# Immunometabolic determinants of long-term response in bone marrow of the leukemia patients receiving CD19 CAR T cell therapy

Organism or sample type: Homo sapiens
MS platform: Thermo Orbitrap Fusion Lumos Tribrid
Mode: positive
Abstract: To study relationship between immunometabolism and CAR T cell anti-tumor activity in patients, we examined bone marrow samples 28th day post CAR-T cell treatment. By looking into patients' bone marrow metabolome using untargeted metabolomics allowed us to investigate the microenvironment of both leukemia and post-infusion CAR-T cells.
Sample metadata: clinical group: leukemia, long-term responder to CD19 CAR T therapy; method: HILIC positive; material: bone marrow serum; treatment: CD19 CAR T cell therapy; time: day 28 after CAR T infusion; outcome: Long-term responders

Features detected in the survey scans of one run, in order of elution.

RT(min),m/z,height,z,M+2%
2.17,264.181,1.5e5,-,-
2.18,384.133,6.1e5,-,-
2.18,129.066,3.4e5,-,-
2.18,256.300,2.8e5,-,-
2.19,338.158,3.6e5,-,-
2.19,491.283,2.1e5,-,-
2.19,221.137,1.6e5,-,-
2.21,468.389,1.8e5,-,-
2.22,271.014,4.4e5,-,-
2.22,102.055,2.1e5,-,-
2.22,151.061,1.9e5,-,-
2.22,144.982,1.4e6,-,-
2.22,147.076,1.1e6,-,-
2.22,97.076,7.9e5,-,-
2.22,146.081,7.4e5,-,-
2.22,233.993,3.1e5,-,-
2.22,84.044,2.1e5,-,-
2.24,112.087,8.0e5,-,-
2.24,111.092,5.6e5,-,-
2.24,109.076,3.0e5,-,-
2.24,122.071,2.6e5,-,-
2.24,113.071,2.2e5,-,-
2.25,307.140,8.1e5,-,-
2.25,150.058,2.8e5,-,-
2.25,506.275,2.1e5,-,-
2.25,385.167,1.9e5,-,-
2.26,109.065,1.9e5,-,-
2.26,119.068,1.6e5,-,-
2.27,178.291,5.3e5,-,-
2.27,160.965,3.5e5,-,-
2.28,102.128,1.4e6,-,-
2.29,148.039,8.3e5,-,-
2.29,392.125,4.2e5,-,-
2.29,360.136,3.0e5,-,-
2.29,113.060,3.0e5,-,-
2.29,113.046,1.7e5,-,-
2.30,217.105,5.2e5,-,-
2.30,150.058,3.3e5,-,-
2.30,376.130,2.7e5,-,-
2.30,258.279,2.1e5,-,-
